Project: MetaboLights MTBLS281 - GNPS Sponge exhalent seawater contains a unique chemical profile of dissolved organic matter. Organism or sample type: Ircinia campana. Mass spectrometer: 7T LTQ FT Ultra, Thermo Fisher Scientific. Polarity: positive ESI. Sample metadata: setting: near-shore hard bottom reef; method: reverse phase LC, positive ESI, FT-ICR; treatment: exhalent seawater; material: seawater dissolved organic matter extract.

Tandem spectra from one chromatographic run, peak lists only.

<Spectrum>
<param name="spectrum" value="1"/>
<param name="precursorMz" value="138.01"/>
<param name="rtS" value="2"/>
<Mz>91.880 95.034 96.048 110.010 121.123</Mz>
<intensity>3 54 24 100 22</intensity>
</Spectrum>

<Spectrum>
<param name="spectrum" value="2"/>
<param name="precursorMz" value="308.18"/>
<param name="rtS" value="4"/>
<Mz>110.034 114.952 147.168 224.048 232.151 244.084 246.254 252.140 252.912 267.200 281.070 292.199 293.286</Mz>
<intensity>1 1 4 5 2 1 1 100 12 1 4 3 5</intensity>
</Spectrum>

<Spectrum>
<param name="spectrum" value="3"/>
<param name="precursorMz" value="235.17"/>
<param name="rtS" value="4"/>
<Mz>80.957 94.859 132.990 135.117 173.144 175.176 175.789 176.981 177.959 179.050 189.187 192.812 203.037 207.065 217.103</Mz>
<intensity>2 4 3 1 4 7 2 8 2 100 4 7 1 18 4</intensity>
</Spectrum>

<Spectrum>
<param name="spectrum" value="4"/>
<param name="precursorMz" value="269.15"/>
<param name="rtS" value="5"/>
<Mz>111.032 128.909 131.860 157.119 160.106 190.202 196.964 212.187 212.961 222.864 225.217 227.031 240.754 242.302 252.878 254.119</Mz>
<intensity>3 14 2 1 2 1 1 14 100 5 5 5 4 1 29 2</intensity>
</Spectrum>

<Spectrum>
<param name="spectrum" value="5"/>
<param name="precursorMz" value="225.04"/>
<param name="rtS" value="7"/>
<Mz>73.050 109.945 120.917 137.123 152.157 166.157 168.202 169.193 170.066 180.167 181.035 183.193 193.000 195.948 197.161 206.126 207.034 208.081 209.117</Mz>
<intensity>5 9 2 13 15 16 6 7 23 3 6 11 3 9 82 10 30 15 100</intensity>
</Spectrum>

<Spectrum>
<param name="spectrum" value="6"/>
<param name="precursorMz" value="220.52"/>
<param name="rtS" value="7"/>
<Mz>72.972 82.881 122.879 124.033 135.917 136.864 148.000 148.861 150.197 151.195 162.201 162.917 164.145 165.018 174.215 175.027 176.115 176.794 177.993 179.136 193.043 202.207 203.114 205.060 206.111</Mz>
<intensity>98 12 10 7 2 8 3 11 15 6 18 2 34 27 39 32 67 9 32 34 46 68 100 28 8</intensity>
</Spectrum>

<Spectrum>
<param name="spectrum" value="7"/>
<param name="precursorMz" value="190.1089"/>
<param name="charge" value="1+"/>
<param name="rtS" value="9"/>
<Mz>67.949 68.929 80.963 82.910 83.968 96.063 106.899 107.965 108.968 109.937 111.131 120.084 121.064 122.010 122.932 123.966 131.060 132.096 134.025 134.993 135.965 136.930 137.870 144.089 146.167 146.996 147.972 148.996 149.946 160.119 161.058 161.972 163.054 172.078 172.999 175.034</Mz>
<intensity>2 1 4 2 2 3 4 7 9 5 6 2 2 4 17 3 1 2 4 4 10 10 2 1 6 10 45 100 71 1 3 19 98 4 33 13</intensity>
</Spectrum>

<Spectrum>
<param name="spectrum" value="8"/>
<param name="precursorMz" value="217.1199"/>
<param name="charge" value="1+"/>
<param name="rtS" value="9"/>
<Mz>82.991 95.027 109.108 122.045 123.050 124.063 124.966 133.099 134.078 134.957 136.029 137.136 147.157 147.994 149.134 149.959 151.169 158.180 159.185 160.038 161.036 162.085 162.952 164.095 173.061 174.071 175.029 176.013 177.026 188.071 188.983 190.060 199.019 200.005 201.109 202.120</Mz>
<intensity>2 2 3 3 5 7 3 4 7 14 9 3 5 6 9 12 2 3 2 3 7 4 5 6 4 13 100 92 51 7 29 46 14 38 8 20</intensity>
</Spectrum>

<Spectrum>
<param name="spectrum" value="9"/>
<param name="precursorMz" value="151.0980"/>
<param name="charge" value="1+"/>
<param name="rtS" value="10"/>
<Mz>67.892 68.926 82.969 83.915 84.972 95.034 96.974 97.965 107.959 108.973 109.978 110.974 121.985 123.005 124.019 133.069 133.971 136.031 142.134</Mz>
<intensity>20 4 3 37 1 3 2 3 4 28 56 100 3 7 61 2 20 4 2</intensity>
</Spectrum>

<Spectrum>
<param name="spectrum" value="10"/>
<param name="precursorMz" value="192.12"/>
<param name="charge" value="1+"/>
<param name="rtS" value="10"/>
<Mz>59.892 82.987 83.909 96.970 98.021 107.923 108.937 109.977 110.955 112.040 121.946 123.028 123.997 124.949 132.990 134.123 135.002 135.999 136.961 138.081 146.951 148.006 148.960 150.052 150.978 152.054 161.097 162.157 163.020 164.058 164.988 171.184 174.063 175.005 177.189 183.202</Mz>
<intensity>12 4 2 3 3 3 17 27 5 25 4 6 9 11 5 3 2 13 8 3 6 5 27 67 100 31 2 2 10 26 42 21 15 54 4 7</intensity>
</Spectrum>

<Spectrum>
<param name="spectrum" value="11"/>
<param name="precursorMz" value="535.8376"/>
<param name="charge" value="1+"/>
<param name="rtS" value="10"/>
<Mz>307.235 327.331 365.411 399.142 409.212 423.995 425.122 443.041 447.256 461.565 475.009 476.876 477.397 479.117 487.381 489.311 492.142 492.780 493.299 493.821 494.886 495.532 500.743 503.980 507.293 508.128 508.855 512.210 512.735 517.552 518.169 521.096 521.639 522.518 526.186 527.502</Mz>
<intensity>25 23 24 24 42 40 26 27 27 26 33 31 84 25 29 24 64 84 25 25 100 39 60 43 34 62 42 34 36 79 52 34 57 41 40 24</intensity>
</Spectrum>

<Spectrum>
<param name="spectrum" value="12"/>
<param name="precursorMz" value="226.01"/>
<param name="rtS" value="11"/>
<Mz>113.127 123.984 125.945 138.048 140.087 144.090 145.038 147.929 152.002 152.947 153.948 156.162 166.047 166.885 168.212 169.897 178.793 180.093 181.093 182.057 184.038 184.927 185.978 190.059 194.127 197.058 197.984 199.195 204.941 207.145 208.029 208.996 211.253 211.903 213.799 220.773</Mz>
<intensity>4 4 6 4 7 6 2 5 6 3 3 3 11 6 3 3 2 18 5 11 25 100 12 3 7 11 30 12 7 21 65 17 4 12 4 5</intensity>
</Spectrum>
